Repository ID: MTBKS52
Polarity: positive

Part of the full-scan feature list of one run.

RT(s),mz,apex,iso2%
1098,101.967,5.1e0,-
1098,364.781,5.1e0,-
1098,100.507,1.0e1,-
1098,149.025,3.0e0,-
1098,391.279,3.0e0,-
1099,263.874,2.5e1,-
1099,156.969,1.6e1,-
1099,117.936,1.9e1,-
1099,236.949,8.1e0,-
1100,112.963,1.7e1,-
1100,176.976,5.1e0,-
1100,298.865,5.1e0,-
1100,183.972,4.1e0,-
1100,110.981,4.1e0,-
1100,100.933,7.1e0,-
1101,303.882,1.7e1,-
1101,126.971,1.2e1,-
1101,334.870,5.1e0,-
1101,146.947,1.6e1,-
1101,187.961,7.7e0,-
1102,107.955,7.1e0,-
1102,109.965,3.0e0,-
1103,100.511,8.1e0,-
1103,108.961,5.1e0,-
1104,185.021,2.8e0,-
1104,263.875,2.1e1,-
1105,143.967,3.0e1,-
1105,111.976,2.5e1,-
1106,111.022,1.4e1,-
1106,118.944,2.3e1,-
1106,451.778,6.1e0,-
1107,131.934,9.1e0,-
1107,101.973,5.1e0,-
1107,163.937,9.1e0,-
1107,103.958,6.1e0,-
1108,112.952,8.1e0,-
1108,102.092,3.2e0,-
1109,182.982,2.9e1,-
1110,117.939,2.0e1,-
1110,156.972,1.1e1,-
1110,141.000,8.7e0,-
1111,263.868,2.1e1,-
1111,159.970,2.6e1,-
1111,149.956,1.0e1,-
1111,116.947,3.0e0,-
1112,143.963,3.7e1,-
1112,408.784,1.5e1,-
1113,111.973,1.2e1,-
1113,111.027,1.0e1,-
1113,217.862,6.1e0,-
1113,480.711,6.1e0,-
1114,253.850,3.0e0,-
1114,275.897,8.1e0,-
1115,142.962,3.1e1,-
1115,102.010,3.0e0,-
1116,114.972,2.2e1,-
1116,145.939,3.7e1,-
1116,258.894,3.4e1,-
1116,159.972,2.1e1,-
1116,126.957,5.2e0,-
1117,143.958,3.7e1,-
1117,158.003,7.1e0,-
1118,135.944,2.1e1,-
1118,193.923,9.1e0,-
1118,512.831,7.7e0,-
1118,184.988,7.1e0,-
1118,425.828,2.0e0,-
1118,246.866,2.8e1,-
1119,111.976,8.5e0,-
1119,133.951,4.3e0,-
1120,409.788,2.0e0,-
1121,107.956,1.6e1,-
1121,111.029,7.1e0,-
1121,414.755,6.1e0,-
1121,139.032,4.1e0,-
1121,131.935,3.0e0,-
1122,111.970,9.1e0,-
1122,149.025,3.0e0,-
1122,183.970,3.0e0,-
1123,155.011,6.4e0,-
1124,186.960,3.7e1,-
1124,139.965,2.6e1,-
1124,193.936,8.1e0,-
1124,391.284,3.0e0,-
1125,142.964,3.2e1,-
1125,100.933,1.6e1,-
1126,258.890,2.6e1,-
1126,163.940,1.3e1,-
1126,184.985,1.1e1,-
1126,111.029,5.1e0,-
1127,246.866,2.7e1,-
1127,263.864,1.3e1,-
1127,304.882,5.1e0,-
1128,408.798,1.3e1,-
1128,420.776,4.1e0,-
1130,186.963,3.4e1,-
1130,179.075,4.1e0,-
1131,156.967,6.1e0,-
1131,131.960,3.0e0,-
1132,145.933,3.5e1,-
1132,111.033,5.1e0,-
1133,112.963,8.1e0,-
1133,241.886,6.1e0,-
1133,101.969,4.1e0,-
1133,142.965,2.5e1,-
1133,159.973,1.8e1,-
1134,263.877,1.2e1,-
1134,158.011,3.0e0,-
1135,145.930,3.0e1,-
1135,107.953,1.5e1,-
1135,182.998,6.1e0,-
1135,117.941,3.2e1,-
1135,149.958,5.1e0,-
1135,139.021,5.1e0,-
1136,163.943,1.2e1,-
1136,156.959,6.1e0,-
1137,151.954,3.0e0,-
1137,128.958,3.6e1,-
1139,159.970,1.3e1,-
1139,241.891,1.1e1,-
1139,276.908,6.1e0,-
1139,111.032,5.1e0,-
1139,117.937,3.2e1,-
1139,146.942,2.4e1,-
1140,140.953,5.1e0,-
1140,119.054,3.0e0,-
1143,145.929,3.7e1,-
1143,144.969,5.4e0,-
1143,124.962,2.0e0,-
1144,363.790,4.1e0,-
1144,107.957,1.3e1,-
1144,260.890,3.0e0,-
1145,130.970,3.3e1,-
1145,135.948,2.8e1,-
1145,143.961,2.8e1,-
1145,112.958,4.1e0,-
1145,115.979,3.0e0,-
1147,128.953,3.1e1,-
1147,145.933,3.1e1,-
1147,193.934,7.1e0,-
1147,408.790,6.2e0,-
1147,261.873,3.1e0,-
1148,111.967,2.0e0,-
1148,213.929,5.1e0,-
1149,146.939,1.6e1,-
1149,281.053,6.1e0,-
1149,115.974,5.1e0,-
1151,112.961,6.8e0,-
1151,235.875,5.1e0,-
1152,105.930,3.3e0,-
1152,176.973,2.0e0,-
1153,107.956,1.1e1,-
1153,111.030,5.1e0,-
1154,338.854,3.0e0,-
1155,130.968,3.7e1,-
1155,217.853,4.1e0,-
1156,111.975,5.1e0,-
1157,186.960,2.6e1,-
1157,114.966,1.0e1,-
1158,101.969,4.1e0,-
1158,221.080,4.1e0,-
1159,258.893,1.5e1,-
1159,186.004,3.0e0,-
1160,163.943,1.6e1,-
1161,101.939,4.1e0,-
1161,179.083,3.0e0,-
1162,111.027,6.1e0,-
1162,107.955,1.1e1,-
1162,163.933,9.1e0,-
1162,408.799,8.1e0,-
1162,513.823,2.0e0,-
1164,512.834,3.0e0,-
1165,195.912,8.1e0,-
